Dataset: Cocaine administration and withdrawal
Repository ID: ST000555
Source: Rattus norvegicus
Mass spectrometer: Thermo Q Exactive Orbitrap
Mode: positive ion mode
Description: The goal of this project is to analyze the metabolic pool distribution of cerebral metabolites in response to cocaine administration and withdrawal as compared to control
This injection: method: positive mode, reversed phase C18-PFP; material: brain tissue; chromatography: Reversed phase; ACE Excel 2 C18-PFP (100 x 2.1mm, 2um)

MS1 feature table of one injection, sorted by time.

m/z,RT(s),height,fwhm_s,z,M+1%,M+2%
542.4,328,8.9e4,3,1,37,-
463.3,328,4.3e4,4,-,-,-
683.4,328,3.0e4,4,-,-,-
578.2,329,3.9e4,4,-,-,-
360.1,329,2.9e4,2,-,-,-
574.4,329,2.7e4,4,-,-,-
607.4,329,7.1e4,6,-,-,-
273.1,329,6.0e4,4,-,-,-
621.3,329,5.0e4,5,-,-,-
689.4,329,4.6e4,8,-,-,-
811.9,329,4.3e4,4,-,-,-
569.2,329,4.1e4,2,-,-,-
620.3,329,3.9e4,5,-,-,-
573.4,329,3.8e4,2,-,-,-
469.5,329,3.0e4,7,-,-,-
284.2,329,3.0e4,7,-,-,-
622.8,329,3.0e4,4,-,-,-
281.2,330,1.1e5,2,-,-,-
264.4,330,6.7e4,2,-,-,-
280.2,330,6.1e4,2,-,-,-
265.2,330,5.7e4,1,-,-,-
536.3,330,5.7e4,2,-,-,-
566.3,330,5.7e4,5,1,56,-
605.5,330,7.9e4,2,-,-,-
353.3,330,6.9e4,2,1,27,-
550.2,330,3.4e4,12,-,-,-
445.2,330,2.7e4,5,-,-,-
105.1,330,5.8e4,3,-,-,-
537.6,330,2.9e4,7,-,-,-
299.3,330,2.7e4,5,-,-,-
487.4,330,2.7e4,6,-,-,-
679.7,331,7.0e4,3,-,-,-
424.3,331,3.4e4,5,-,-,-
472.3,331,3.2e4,20,-,-,-
629.8,331,2.9e4,8,-,-,-
661.3,331,1.1e5,5,1,46,-
160.3,331,3.2e4,3,-,-,-
641.6,332,6.5e4,5,-,-,-
171.2,332,3.2e4,16,-,-,-
526.4,332,3.1e4,5,-,-,-
438.3,332,3.0e4,4,-,-,-
328.2,332,2.8e4,3,-,-,-
477.5,332,2.8e4,4,-,-,-
350.3,332,2.8e4,7,-,-,-
694.3,332,2.7e4,5,-,-,-
877.8,332,2.7e4,3,-,-,-
664.4,332,8.0e4,3,-,-,-
282.5,332,6.7e4,7,-,-,-
329.3,332,5.4e4,4,-,-,-
311.3,332,3.6e4,4,-,-,-
686.5,332,3.5e4,7,1,58,-
593.4,332,3.4e4,2,-,-,-
516.2,332,3.3e4,10,-,-,-
512.3,332,3.3e4,10,-,-,-
556.3,332,3.1e4,5,-,-,-
254.5,332,3.0e4,5,-,-,-
349.2,332,3.0e4,3,-,-,-
935.4,332,2.9e4,3,1,48,-
685.5,332,2.8e4,4,-,-,-
945.3,332,2.7e4,2,-,-,-
812.3,332,2.7e4,3,-,-,-
663.4,333,9.5e4,4,-,-,-
420.2,333,7.1e4,2,-,-,-
425.4,333,5.2e4,3,1,42,-
345.5,333,4.6e4,5,-,-,-
421.2,333,4.4e4,2,-,-,-
518.3,333,4.1e4,5,-,-,-
613.5,333,3.9e4,6,-,-,-
627.8,333,3.1e4,5,-,-,-
464.6,333,3.0e4,3,-,-,-
468.3,333,2.9e4,5,-,-,-
496.4,333,1.2e5,2,1,39,-
454.2,333,5.3e4,2,-,-,-
722.3,333,4.1e4,2,1,53,-
385.3,333,2.8e4,5,-,-,-
315.0,333,7.4e4,4,-,-,-
292.2,333,4.5e4,2,-,-,-
665.4,333,4.2e4,5,-,-,-
103.3,333,4.0e4,11,-,-,-
413.5,333,3.8e4,4,-,-,-
356.3,333,3.6e4,5,-,-,-
104.3,333,3.5e4,5,-,-,-
449.6,333,3.5e4,5,-,-,-
274.5,333,3.3e4,9,-,-,-
907.2,333,2.8e4,2,-,-,-
540.3,333,2.6e4,9,-,-,-
379.3,334,9.1e4,2,-,-,-
330.1,334,8.2e4,5,-,-,-
96.5,334,6.1e4,2,-,-,-
380.3,334,5.5e4,3,-,-,-
455.4,334,5.3e4,7,-,-,-
779.3,334,4.2e4,4,-,-,-
622.3,334,3.9e4,3,-,-,-
313.2,334,3.6e4,5,-,-,-
993.1,334,2.7e4,3,-,-,-
448.1,334,2.7e4,13,-,-,-
442.2,334,2.7e4,9,-,-,-
243.0,334,2.9e4,5,-,-,-
704.3,334,2.6e4,5,-,-,-
325.3,335,1.1e5,2,-,-,-
